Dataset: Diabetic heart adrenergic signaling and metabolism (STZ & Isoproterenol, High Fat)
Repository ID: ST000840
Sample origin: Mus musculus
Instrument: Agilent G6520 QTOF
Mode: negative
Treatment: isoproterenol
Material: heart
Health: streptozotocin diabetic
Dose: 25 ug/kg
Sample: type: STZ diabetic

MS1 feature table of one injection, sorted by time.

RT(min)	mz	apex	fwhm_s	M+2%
24.27	158.922	1.1e3	12	-
24.27	260.910	9.8e2	10	-
24.29	262.998	4.1e3	22	10
24.29	503.987	3.4e3	10	-
24.29	463.966	2.8e3	12	-
24.29	474.832	2.1e3	21	-
24.29	456.821	1.1e3	30	31
24.29	525.967	1.1e3	12	-
24.29	529.981	9.4e2	13	-
24.29	505.966	8.3e2	8	-
24.31	396.855	3.9e3	183	26
24.31	346.048	2.0e3	14	-
24.31	534.796	1.4e3	26	-
24.31	983.979	1.2e3	71	-
24.31	485.967	1.2e3	11	-
24.31	229.006	1.1e3	39	-
24.31	469.969	1.1e3	16	-
24.32	408.002	1.2e3	13	-
24.32	395.861	1.0e3	15	-
24.32	357.084	8.6e2	8	-
24.34	475.832	9.2e2	17	-
24.36	450.937	9.4e2	20	-
24.42	194.901	2.1e3	9	-
24.42	335.894	1.5e3	133	-
24.42	332.854	1.0e3	27	-
24.44	338.980	2.4e3	9	-
24.44	344.999	2.0e3	11	-
24.49	194.930	1.4e3	9	-
24.51	210.923	1.8e3	9	-
24.52	440.859	1.1e3	14	-
24.59	194.917	1.9e3	8	-
24.60	260.913	1.1e3	43	-
24.64	318.878	9.0e2	30	-
24.65	314.899	1.1e3	35	-
24.65	230.909	9.3e2	43	-
24.67	173.952	2.2e3	163	-
24.67	366.878	1.1e3	37	-
24.70	257.918	1.9e3	95	-
24.77	330.854	8.6e2	11	-
24.80	314.898	1.1e3	16	-
24.84	116.956	1.8e3	117	-
24.85	535.072	2.1e3	25	-
24.85	395.857	1.1e3	34	-
24.89	194.906	2.4e3	12	-
24.95	338.983	1.3e3	9	-
24.97	196.901	1.2e3	5	-
24.97	339.480	9.5e2	14	-
24.99	290.993	1.3e3	12	-
25.00	310.894	2.8e3	249	-
25.00	293.883	1.5e3	54	-
25.00	261.508	1.2e3	16	-
25.00	347.486	1.1e3	14	-
25.00	541.994	1.0e3	16	-
25.00	120.034	8.6e2	26	-
25.02	506.016	1.9e3	17	-
25.02	582.987	1.1e3	16	-
25.02	162.073	1.0e3	18	-
25.02	291.486	9.6e2	10	-
25.04	312.491	2.3e3	15	-
25.04	329.476	1.6e3	16	-
25.04	78.957	1.4e3	17	-
25.04	625.994	1.2e3	16	-
25.04	270.012	1.0e3	14	-
25.05	266.083	2.5e3	15	-
25.05	562.010	1.7e3	16	-
25.05	294.881	1.7e3	31	-
25.05	504.010	1.6e3	13	-
25.05	261.504	1.3e3	11	-
25.05	566.026	1.3e3	12	-
25.05	465.059	1.0e3	12	-
25.05	294.985	7.9e2	54	-
25.07	581.985	3.4e3	15	-
25.07	382.091	3.4e3	17	-
25.07	709.927	1.7e3	917	-
25.07	677.972	1.6e3	14	31
25.07	115.000	1.4e3	14	-
25.07	418.066	1.2e3	15	-
25.07	238.511	1.1e3	19	-
25.07	347.043	1.0e3	21	-
25.07	563.978	9.8e2	15	-
25.09	206.062	3.1e3	17	-
25.09	599.996	3.0e3	13	21
25.09	299.494	2.9e3	20	-
25.09	174.952	1.8e3	7	-
25.09	925.119	1.8e3	11	-
25.09	274.874	1.7e3	224	-
25.09	342.475	1.6e3	16	-
25.09	644.002	1.1e3	12	-
25.09	442.056	1.0e3	17	56
25.09	312.991	9.5e2	11	-
25.09	947.094	9.3e2	12	-
25.09	737.939	8.9e2	10	-
25.09	938.978	8.8e2	120	-
25.10	172.519	3.9e3	16	-
25.10	269.511	3.7e3	14	-
25.10	338.482	3.2e3	20	-
25.10	352.849	1.6e3	41	-
25.10	251.502	1.6e3	17	-
25.10	250.051	1.4e3	15	-
25.10	338.979	1.3e3	13	-
25.10	209.033	1.2e3	9	-
25.10	659.962	1.1e3	14	-
25.12	290.989	1.5e3	20	-
25.12	370.859	1.4e3	51	-
25.14	377.469	9.8e2	18	-
25.15	412.814	8.8e2	25	-
25.20	959.951	8.1e2	83	-
25.22	196.899	1.5e3	28	-
25.23	330.907	8.6e2	16	-
25.27	176.040	1.0e3	152	-
25.27	230.909	8.4e2	33	-
25.28	194.916	1.6e3	10	-
25.33	156.941	1.7e3	101	-
25.38	338.890	1.1e3	10	-
25.48	426.008	9.4e2	8	-
25.48	230.525	8.6e2	15	-
25.48	256.228	8.3e2	28	-
25.50	338.886	1.2e3	29	-
25.52	294.882	1.0e3	52	-
25.57	330.906	1.2e3	8	-
25.58	652.030	8.5e2	11	-
25.60	456.818	8.1e2	64	-
25.62	442.006	8.7e2	6	-
25.63	194.916	1.7e3	14	-
25.65	311.898	1.0e3	94	-
25.67	254.945	8.7e2	14	-
25.68	680.060	1.1e3	11	-
25.70	314.899	1.1e3	15	-
25.77	403.545	1.4e3	10	-
25.78	808.097	3.4e3	12	15
25.78	176.920	9.1e2	19	-
25.80	194.913	1.8e3	12	-
25.82	155.942	1.4e3	166	-
25.82	398.853	1.0e3	81	-
25.83	380.894	8.8e2	21	-
25.88	230.910	9.2e2	46	-
25.91	350.850	9.3e2	84	-
25.93	440.861	1.3e3	203	-
25.95	364.880	2.0e3	108	-
25.96	260.911	1.3e3	134	-
25.96	332.852	9.6e2	7	-
26.00	337.890	1.7e3	220	-
26.01	289.899	8.5e2	10	-
26.03	276.923	8.2e2	13	-
26.03	456.822	7.9e2	8	-
26.05	366.878	1.0e3	105	-
26.10	397.855	1.2e3	91	-
26.10	318.877	1.0e3	105	-
26.11	474.830	1.6e3	47	-
26.13	293.883	1.1e3	78	-
26.13	332.849	9.3e2	42	-
26.15	257.917	2.3e3	121	-
26.16	398.852	9.0e2	21	-
26.18	395.858	1.0e3	61	-
26.20	314.896	1.3e3	85	-
26.20	380.894	8.1e2	13	-
26.21	335.893	1.6e3	97	-
26.23	370.859	9.3e2	40	-
26.25	259.914	1.8e3	243	-
26.25	338.887	1.4e3	54	-
26.26	156.942	1.7e3	47	-
26.26	332.901	7.9e2	9	-
26.35	294.883	8.6e2	46	-
26.36	312.898	2.7e3	224	-
26.36	395.856	8.2e2	13	-
26.38	330.908	1.0e3	25	-
26.41	766.087	3.1e3	30	-
26.41	198.948	2.2e3	71	-
26.41	440.862	9.5e2	33	-
26.43	311.901	8.1e2	8	-
26.45	382.540	1.8e3	33	-
26.46	371.530	1.4e3	10	-
26.48	744.067	3.2e3	11	-
26.48	194.905	2.7e3	28	-
26.48	134.892	8.1e2	8	-
26.50	330.854	8.0e2	11	-
26.51	294.986	8.0e2	43	-
26.53	372.962	1.4e3	45	-
26.53	447.995	1.1e3	14	-
26.53	134.887	1.0e3	8	-
26.53	501.253	9.6e2	9	-
26.54	447.990	1.1e3	14	-
26.56	306.068	2.3e3	93	-
26.56	432.252	1.6e3	14	-
26.56	332.851	1.1e3	30	-
26.56	527.264	8.0e2	13	-
26.58	665.325	8.7e2	24	-
26.59	503.272	1.0e3	9	-
26.59	486.239	8.5e2	9	-
26.59	527.955	8.0e2	17	-
26.61	288.902	3.9e3	117	24
26.61	287.904	1.7e3	115	-
26.61	473.269	1.1e3	32	-
26.61	434.278	7.8e2	13	-
26.63	661.353	1.3e3	29	-
26.63	741.353	9.0e2	10	64
26.64	505.977	2.6e3	21	-
26.64	268.893	1.0e3	17	-
26.64	683.328	9.0e2	9	-
26.64	681.337	8.0e2	9	-
